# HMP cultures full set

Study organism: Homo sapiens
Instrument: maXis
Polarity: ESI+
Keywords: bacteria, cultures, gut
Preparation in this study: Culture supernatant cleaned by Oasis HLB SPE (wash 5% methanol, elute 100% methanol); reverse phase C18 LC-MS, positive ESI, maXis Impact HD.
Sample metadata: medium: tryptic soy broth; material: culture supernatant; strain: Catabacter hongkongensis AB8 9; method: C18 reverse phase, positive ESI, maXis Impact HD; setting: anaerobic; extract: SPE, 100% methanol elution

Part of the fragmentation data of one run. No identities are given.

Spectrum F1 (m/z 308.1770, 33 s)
{"peaks": [[84.082, 19], [86.098, 18], [98.062, 50], [110.072, 13], [120.082, 11], [125.073, 108], [129.102, 12], [136.079, 20], [154.075, 12], [166.101, 18], [167.120, 141], [195.116, 519], [196.119, 47], [244.168, 13], [308.177, 999]]}

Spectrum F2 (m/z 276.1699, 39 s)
{"peaks": [[83.063, 60], [84.043, 67], [84.080, 605], [86.096, 205], [91.054, 348], [92.057, 108], [110.068, 68], [112.075, 110], [113.079, 66], [116.068, 172], [118.064, 56], [120.080, 589], [126.054, 65], [129.102, 511], [130.063, 129], [130.086, 54], [136.074, 272], [145.089, 71], [147.111, 56], [168.089, 56], [175.086, 379], [176.092, 56], [186.125, 123], [187.108, 94], [188.143, 72], [200.117, 78], [207.113, 60], [230.138, 140], [231.147, 134], [235.111, 173], [244.135, 83], [244.168, 121], [259.143, 956], [260.145, 101], [268.141, 55], [276.172, 999]]}

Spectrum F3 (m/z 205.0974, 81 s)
{"peaks": [[84.044, 36], [87.044, 21], [91.054, 151], [101.031, 50], [103.055, 94], [104.063, 31], [105.078, 36], [110.071, 90], [114.043, 142], [116.068, 20], [117.061, 35], [117.075, 20], [118.063, 39], [120.080, 999], [121.046, 24], [121.083, 54], [130.063, 40], [131.051, 122], [132.080, 245], [138.963, 24], [143.075, 38], [146.057, 76], [146.093, 42], [148.076, 53], [158.094, 27], [160.076, 156], [175.116, 24], [177.102, 327], [178.103, 52], [188.071, 288], [189.028, 25], [193.086, 25], [205.099, 795]]}

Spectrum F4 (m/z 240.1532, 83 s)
{"peaks": [[86.096, 954], [87.098, 82], [95.061, 20], [110.070, 370], [111.072, 43], [112.089, 20], [116.071, 25], [120.083, 31], [156.077, 999], [157.082, 64], [162.101, 42], [166.061, 121], [174.103, 24], [183.136, 28], [191.130, 25], [199.183, 144], [200.184, 23], [202.758, 28], [207.120, 29], [211.142, 49], [214.129, 25], [217.107, 25], [225.124, 25], [235.120, 170], [236.123, 62]]}

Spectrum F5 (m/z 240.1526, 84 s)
{"peaks": [[86.096, 999], [87.099, 106], [93.046, 30], [95.060, 49], [110.071, 560], [111.073, 39], [112.085, 26], [116.068, 27], [122.073, 25], [129.101, 26], [156.077, 974], [157.079, 99], [166.060, 65], [183.150, 86], [199.179, 215], [200.181, 39], [207.129, 23], [211.144, 97], [213.150, 23], [214.131, 24], [223.159, 27], [229.158, 22], [234.124, 20], [235.118, 290], [236.120, 30], [237.127, 24]]}

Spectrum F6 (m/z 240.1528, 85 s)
{"peaks": [[84.080, 21], [86.095, 999], [87.099, 71], [110.071, 458], [111.074, 67], [116.067, 21], [156.076, 802], [157.079, 80], [162.099, 28], [163.102, 21], [166.063, 125], [183.147, 45], [199.181, 233], [200.183, 39], [207.127, 49], [211.140, 24], [225.124, 21], [227.177, 28], [234.124, 21], [235.119, 221], [240.155, 23]]}

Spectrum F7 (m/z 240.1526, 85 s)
{"peaks": [[86.096, 844], [87.098, 106], [110.071, 417], [111.063, 21], [129.100, 40], [156.077, 999], [157.081, 28], [162.105, 42], [166.056, 44], [175.117, 21], [179.138, 22], [183.149, 24], [191.127, 33], [199.182, 150], [200.182, 53], [211.144, 43], [223.160, 21], [234.124, 32], [235.118, 165], [236.119, 46]]}

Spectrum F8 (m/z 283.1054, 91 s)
{"peaks": [[84.082, 69], [86.094, 103], [99.080, 48], [101.060, 57], [120.013, 64], [127.086, 46], [129.094, 43], [130.064, 359], [136.073, 66], [137.121, 55], [148.007, 53], [152.061, 55], [153.110, 50], [156.079, 71], [165.070, 64], [171.100, 46], [171.113, 53], [183.088, 46], [186.108, 87], [192.080, 53], [197.014, 53], [197.127, 222], [198.107, 55], [198.143, 57], [219.077, 62], [239.074, 50], [242.092, 169], [244.114, 62], [252.165, 73], [253.086, 59], [253.130, 53], [262.121, 73], [267.183, 50], [273.164, 55], [281.101, 107], [283.107, 999]]}

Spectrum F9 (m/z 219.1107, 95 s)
{"peaks": [[84.965, 113], [86.094, 102], [102.096, 102], [129.053, 53], [139.036, 64], [141.101, 85], [144.083, 88], [219.111, 999]]}

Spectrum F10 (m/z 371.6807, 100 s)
{"peaks": [[76.039, 44], [82.066, 27], [84.044, 45], [86.093, 64], [91.055, 93], [92.058, 37], [98.059, 32], [107.054, 28], [110.072, 58], [119.049, 104], [129.102, 73], [130.066, 25], [136.076, 999], [137.078, 124], [144.080, 29], [147.045, 22], [157.107, 65], [158.102, 25], [167.084, 37], [170.060, 23], [173.124, 27], [186.092, 30], [188.106, 65], [189.110, 32], [195.117, 40], [209.111, 50], [233.129, 102], [239.103, 97], [239.129, 53], [252.142, 60], [275.150, 123], [276.160, 33], [292.178, 120], [293.181, 32], [320.173, 177], [329.165, 24]]}

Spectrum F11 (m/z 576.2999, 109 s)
{"peaks": [[84.045, 43], [101.069, 50], [110.070, 254], [120.080, 111], [155.092, 231], [166.061, 48], [207.124, 84], [213.123, 117], [216.122, 39], [217.118, 327], [226.117, 40], [235.118, 185], [237.124, 31], [245.128, 104], [248.114, 37], [249.098, 91], [259.134, 52], [266.124, 313], [314.170, 999], [315.173, 205], [331.162, 119], [345.169, 33], [363.178, 144], [363.682, 33], [405.717, 67], [406.223, 38], [419.721, 303], [420.219, 145], [420.720, 48], [428.212, 122], [468.246, 174], [468.748, 72], [500.237, 48], [524.308, 34], [573.310, 74], [576.298, 493]]}

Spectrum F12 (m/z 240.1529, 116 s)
{"peaks": [[86.096, 999], [87.095, 24], [110.070, 460], [116.076, 41], [122.072, 21], [138.065, 58], [156.077, 39], [158.060, 26], [163.137, 21], [166.060, 240], [167.062, 46], [178.135, 55], [185.114, 24], [192.134, 20], [199.182, 68], [208.106, 22], [217.131, 29], [223.149, 46], [224.167, 41], [225.009, 23], [225.120, 28], [228.179, 28], [230.107, 23], [234.124, 128], [235.117, 69], [240.150, 48]]}

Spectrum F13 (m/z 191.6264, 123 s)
{"peaks": [[81.044, 45], [83.059, 52], [84.078, 31], [86.096, 965], [87.098, 62], [93.046, 62], [95.062, 53], [108.052, 21], [110.071, 999], [111.070, 79], [132.102, 121], [138.066, 155], [156.075, 162], [166.058, 133], [167.067, 32], [168.080, 30], [168.105, 25], [169.077, 24], [173.070, 20], [178.136, 110], [184.080, 22]]}

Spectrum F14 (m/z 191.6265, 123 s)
{"peaks": [[83.060, 129], [86.095, 733], [87.043, 27], [93.043, 23], [95.058, 34], [95.070, 35], [96.079, 27], [110.071, 999], [111.076, 44], [120.038, 24], [122.989, 38], [128.019, 23], [134.061, 24], [136.046, 41], [138.065, 117], [139.980, 28], [145.083, 36], [156.069, 28], [157.079, 21], [163.084, 21], [166.065, 116], [168.946, 29], [175.044, 29], [177.134, 24], [178.134, 62], [181.073, 23], [182.141, 36], [187.003, 29]]}

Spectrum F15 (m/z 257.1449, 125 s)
{"peaks": [[84.040, 21], [86.095, 156], [103.053, 72], [110.070, 184], [120.080, 999], [121.082, 43], [138.065, 22], [156.076, 443], [157.081, 29], [166.059, 33], [183.149, 47], [211.147, 31], [227.109, 20], [233.164, 43], [234.169, 33], [235.120, 136], [236.118, 26], [244.164, 23], [253.130, 171]]}

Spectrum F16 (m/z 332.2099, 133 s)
{"peaks": [[84.042, 53], [84.078, 64], [86.094, 999], [87.097, 38], [110.067, 47], [116.067, 30], [118.083, 94], [120.078, 95], [129.099, 75], [142.119, 97], [152.105, 25], [155.114, 31], [173.125, 79], [185.161, 146], [187.139, 528], [188.143, 46], [197.122, 47], [201.119, 71], [213.156, 49], [215.134, 572], [216.137, 52], [219.129, 729], [220.130, 64], [221.097, 43], [229.114, 23], [231.163, 26], [249.094, 43], [306.110, 24], [314.200, 48], [332.208, 76]]}

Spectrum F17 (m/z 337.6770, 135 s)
{"peaks": [[84.040, 27], [84.075, 518], [85.078, 31], [86.090, 72], [91.049, 41], [101.100, 39], [104.045, 22], [110.065, 72], [116.063, 999], [117.066, 44], [119.041, 47], [120.073, 115], [129.094, 269], [136.067, 423], [137.070, 42], [147.104, 34], [155.108, 80], [172.134, 35], [181.122, 120], [182.117, 31], [183.101, 36], [183.137, 49], [200.127, 41], [219.132, 25], [233.113, 78], [244.150, 70], [247.129, 31], [261.108, 69], [264.154, 20], [271.197, 23], [279.115, 24], [281.180, 66], [282.164, 53], [297.175, 23], [299.190, 301], [300.189, 34]]}

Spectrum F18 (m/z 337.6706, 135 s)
{"peaks": [[84.037, 28], [84.074, 452], [85.079, 26], [86.089, 109], [91.047, 25], [101.099, 41], [104.043, 41], [110.061, 94], [116.061, 999], [117.064, 46], [119.039, 25], [120.072, 116], [129.092, 268], [130.052, 27], [130.096, 24], [136.065, 430], [137.067, 27], [147.098, 24], [155.105, 33], [156.066, 30], [181.119, 107], [182.117, 56], [183.134, 76], [200.123, 25], [233.110, 75], [240.112, 27], [244.146, 78], [247.125, 26], [261.103, 66], [266.144, 25], [271.191, 34], [279.117, 23], [281.174, 68], [282.159, 35], [299.185, 360], [300.189, 51]]}

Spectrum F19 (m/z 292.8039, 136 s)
{"peaks": [[84.037, 231], [84.073, 957], [86.089, 740], [101.099, 96], [103.043, 120], [104.043, 151], [110.062, 417], [116.061, 104], [120.072, 637], [121.074, 110], [129.092, 999], [130.070, 98], [130.096, 155], [132.069, 138], [146.049, 145], [147.101, 279], [156.064, 151], [159.078, 100], [166.049, 77], [167.070, 180], [170.049, 73], [181.116, 79], [188.054, 159], [195.084, 79], [197.113, 85], [213.106, 108], [217.114, 163], [226.102, 116], [226.137, 246], [239.095, 92], [240.115, 115], [244.146, 469], [245.105, 78], [258.130, 78], [267.099, 90], [270.805, 74]]}

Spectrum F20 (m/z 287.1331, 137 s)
{"peaks": [[86.087, 32], [98.050, 20], [110.060, 36], [112.075, 174], [113.060, 58], [115.075, 23], [116.059, 999], [117.062, 68], [120.069, 164], [127.073, 156], [140.069, 27], [142.084, 345], [155.066, 84], [156.078, 43], [157.092, 39], [169.092, 142], [186.117, 228], [197.084, 59], [214.109, 682], [215.109, 60], [217.113, 25]]}

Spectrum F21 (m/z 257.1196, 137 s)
{"peaks": [[84.072, 46], [86.087, 165], [87.090, 26], [103.045, 185], [104.049, 28], [106.040, 25], [110.060, 534], [111.062, 34], [115.043, 30], [118.057, 28], [120.068, 999], [121.072, 97], [129.088, 73], [130.047, 26], [144.088, 140], [155.073, 21], [156.061, 253], [166.044, 152], [167.047, 46], [175.106, 26], [178.119, 22], [179.120, 21], [183.127, 78], [212.127, 22], [223.132, 26], [229.136, 39], [234.118, 66], [235.095, 51], [251.127, 128], [253.104, 39], [257.119, 62]]}

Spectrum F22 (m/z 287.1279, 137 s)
{"peaks": [[86.086, 43], [98.048, 20], [110.059, 34], [112.073, 160], [113.057, 73], [115.073, 27], [116.057, 999], [117.060, 63], [120.066, 173], [127.072, 136], [140.065, 24], [142.081, 327], [154.079, 22], [155.064, 83], [156.077, 53], [157.092, 60], [169.088, 142], [186.113, 251], [197.080, 53], [214.105, 728], [215.107, 76], [217.109, 25]]}

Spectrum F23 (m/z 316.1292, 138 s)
{"peaks": [[84.034, 398], [84.071, 195], [86.086, 337], [101.060, 81], [102.043, 145], [104.041, 303], [110.058, 101], [112.073, 182], [115.072, 90], [116.057, 67], [120.067, 309], [121.071, 49], [127.073, 51], [129.087, 517], [130.034, 308], [141.088, 52], [147.060, 104], [157.090, 63], [175.069, 77], [175.099, 46], [183.102, 101], [183.125, 76], [188.073, 233], [195.057, 49], [200.127, 217], [213.061, 122], [222.097, 106], [227.081, 155], [229.129, 375], [230.131, 45], [240.107, 230], [244.101, 76], [255.077, 83], [272.103, 999], [273.106, 59], [304.133, 71]]}

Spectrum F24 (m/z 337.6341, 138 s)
{"peaks": [[84.032, 69], [101.057, 21], [102.040, 22], [115.071, 20], [120.064, 25], [130.032, 183], [136.058, 117], [143.098, 695], [144.100, 49], [147.056, 205], [171.090, 152], [227.073, 120], [233.098, 207], [244.096, 999], [245.099, 105], [261.089, 118], [268.130, 41]]}

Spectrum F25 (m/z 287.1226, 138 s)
{"peaks": [[84.070, 53], [86.084, 156], [87.086, 27], [98.046, 44], [110.056, 92], [111.074, 21], [112.071, 112], [113.059, 42], [115.071, 42], [116.054, 999], [117.059, 75], [120.064, 224], [127.069, 195], [129.085, 70], [140.062, 42], [142.078, 318], [143.099, 58], [147.094, 24], [151.080, 24], [152.060, 26], [155.060, 77], [156.055, 26], [156.074, 48], [157.086, 29], [169.086, 141], [173.068, 23], [186.109, 175], [187.117, 30], [197.076, 61], [211.116, 23], [214.102, 742], [215.106, 52], [217.103, 37], [231.118, 21], [263.103, 21]]}

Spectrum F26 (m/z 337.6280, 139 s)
{"peaks": [[84.031, 108], [84.066, 25], [86.082, 63], [101.055, 30], [104.037, 34], [110.055, 57], [115.069, 44], [117.039, 25], [119.031, 25], [120.062, 133], [129.082, 27], [130.030, 230], [132.061, 139], [136.055, 180], [142.044, 37], [143.096, 968], [144.059, 48], [144.098, 54], [147.053, 243], [159.068, 241], [160.068, 37], [166.063, 57], [170.034, 104], [171.038, 25], [171.087, 227], [200.114, 29], [227.068, 136], [229.120, 76], [233.093, 236], [234.100, 32], [244.092, 999], [245.095, 114], [261.083, 161], [268.127, 35], [272.094, 52], [319.063, 130]]}

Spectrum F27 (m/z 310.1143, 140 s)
{"peaks": [[84.066, 119], [104.035, 739], [105.037, 34], [106.030, 32], [120.060, 116], [129.080, 89], [130.027, 20], [130.064, 74], [147.087, 150], [181.066, 20], [199.083, 47], [201.071, 24], [217.096, 157], [226.117, 93], [244.124, 999], [245.092, 116], [245.103, 121], [251.079, 28], [279.068, 33], [286.117, 84], [300.119, 25], [310.114, 26]]}

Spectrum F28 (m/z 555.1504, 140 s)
{"peaks": [[120.060, 165], [136.052, 179], [147.051, 42], [183.118, 32], [211.108, 33], [244.087, 193], [245.072, 999], [246.075, 109], [283.096, 97], [311.087, 38], [408.109, 27], [553.240, 123]]}

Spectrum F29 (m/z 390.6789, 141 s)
{"peaks": [[84.028, 39], [84.064, 498], [86.080, 129], [101.088, 44], [104.033, 27], [110.051, 49], [115.065, 34], [120.057, 43], [129.077, 177], [130.025, 107], [136.051, 23], [138.102, 32], [147.048, 236], [155.125, 24], [169.102, 69], [181.100, 70], [183.114, 170], [184.116, 26], [185.129, 26], [197.090, 48], [197.127, 74], [200.139, 30], [210.120, 33], [211.104, 105], [226.077, 33], [227.060, 144], [228.128, 31], [244.083, 999], [245.086, 112], [297.172, 24], [310.155, 66], [313.202, 32], [323.186, 56], [341.190, 147], [342.195, 24], [381.138, 24]]}

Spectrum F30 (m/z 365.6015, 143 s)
{"peaks": [[84.060, 307], [86.077, 785], [87.082, 79], [104.029, 295], [110.045, 322], [116.043, 241], [120.053, 735], [127.057, 117], [129.071, 292], [130.037, 74], [130.056, 81], [136.045, 90], [147.080, 320], [148.080, 66], [166.049, 380], [167.044, 902], [168.047, 112], [173.088, 266], [174.095, 71], [178.093, 73], [201.078, 267], [207.074, 100], [211.102, 65], [215.041, 154], [217.085, 254], [219.032, 64], [219.083, 130], [222.070, 68], [226.107, 119], [227.062, 63], [244.109, 999], [245.076, 178], [245.121, 102], [250.061, 65], [253.060, 613], [340.053, 94]]}

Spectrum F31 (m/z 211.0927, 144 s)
{"peaks": [[86.075, 116], [98.036, 51], [114.063, 31], [127.056, 9], [138.094, 64], [153.029, 21], [154.036, 125], [155.041, 21], [155.115, 37], [166.082, 5], [183.104, 119], [184.108, 11], [194.071, 9], [211.093, 999]]}

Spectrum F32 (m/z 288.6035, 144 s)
{"peaks": [[83.038, 34], [86.073, 242], [93.020, 22], [95.035, 27], [110.042, 999], [111.044, 55], [116.040, 778], [117.043, 41], [138.030, 39], [161.067, 46], [178.087, 234], [179.090, 23], [183.101, 33], [206.075, 31], [211.090, 21], [223.097, 452], [224.099, 56], [251.084, 541], [252.087, 78]]}

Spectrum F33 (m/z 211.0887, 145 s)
{"peaks": [[86.073, 138], [98.034, 55], [114.062, 26], [127.053, 14], [138.091, 68], [153.025, 17], [154.033, 111], [155.038, 14], [155.113, 32], [167.110, 8], [183.102, 109], [184.104, 12], [194.066, 8], [211.088, 999]]}

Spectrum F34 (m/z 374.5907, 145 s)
{"peaks": [[84.021, 113], [84.058, 216], [86.073, 226], [102.027, 71], [104.026, 196], [116.039, 253], [120.049, 223], [122.026, 55], [129.070, 159], [130.053, 155], [132.045, 35], [136.037, 42], [139.050, 57], [147.073, 122], [167.037, 630], [168.040, 73], [185.044, 423], [186.049, 36], [188.022, 41], [199.128, 81], [215.030, 141], [217.076, 289], [226.097, 78], [227.119, 62], [230.066, 35], [233.033, 463], [233.104, 75], [242.087, 61], [243.018, 62], [243.065, 57], [244.102, 999], [245.068, 158], [245.082, 139], [245.105, 201], [263.072, 57], [340.045, 51]]}

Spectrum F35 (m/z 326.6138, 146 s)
{"peaks": [[84.020, 65], [86.072, 340], [101.042, 24], [115.054, 31], [130.013, 149], [147.035, 226], [169.086, 230], [183.098, 22], [185.113, 406], [186.117, 35], [191.093, 39], [197.073, 159], [198.071, 27], [211.085, 34], [213.100, 193], [214.104, 21], [227.039, 149], [244.061, 999], [245.064, 97], [310.126, 152], [311.126, 26]]}

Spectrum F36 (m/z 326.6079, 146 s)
{"peaks": [[84.019, 61], [86.070, 361], [101.040, 25], [115.051, 23], [130.011, 155], [147.032, 229], [169.083, 229], [183.094, 25], [185.110, 413], [186.112, 40], [191.090, 48], [197.069, 150], [198.068, 24], [211.082, 34], [213.097, 187], [227.035, 165], [228.037, 20], [244.056, 999], [245.059, 110], [310.120, 160], [311.122, 25]]}

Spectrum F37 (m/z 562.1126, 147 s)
{"peaks": [[104.019, 116], [130.045, 84], [141.021, 28], [157.047, 23], [175.052, 70], [185.034, 111], [203.038, 69], [229.082, 999], [230.085, 120], [316.033, 91], [360.081, 141], [361.084, 29], [562.112, 41]]}

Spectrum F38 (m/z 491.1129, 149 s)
{"peaks": [[119.006, 23], [136.027, 277], [137.030, 22], [229.074, 999], [230.077, 117], [235.061, 105], [263.046, 54]]}

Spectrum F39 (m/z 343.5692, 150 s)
{"peaks": [[86.062, 34], [112.043, 136], [113.027, 26], [120.034, 95], [127.037, 87], [140.026, 27], [142.042, 321], [154.037, 34], [155.021, 84], [156.033, 171], [157.046, 51], [169.042, 182], [183.078, 45], [186.062, 123], [197.027, 90], [214.046, 357], [215.049, 34], [216.049, 25], [217.050, 47], [229.065, 999], [230.069, 110], [294.042, 21], [310.077, 20], [311.061, 101]]}

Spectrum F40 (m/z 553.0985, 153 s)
{"peaks": [[86.059, 39], [141.042, 27], [155.051, 47], [183.035, 23], [200.054, 123], [228.036, 72], [229.057, 262], [230.060, 33], [325.048, 49], [326.068, 999], [327.071, 178]]}
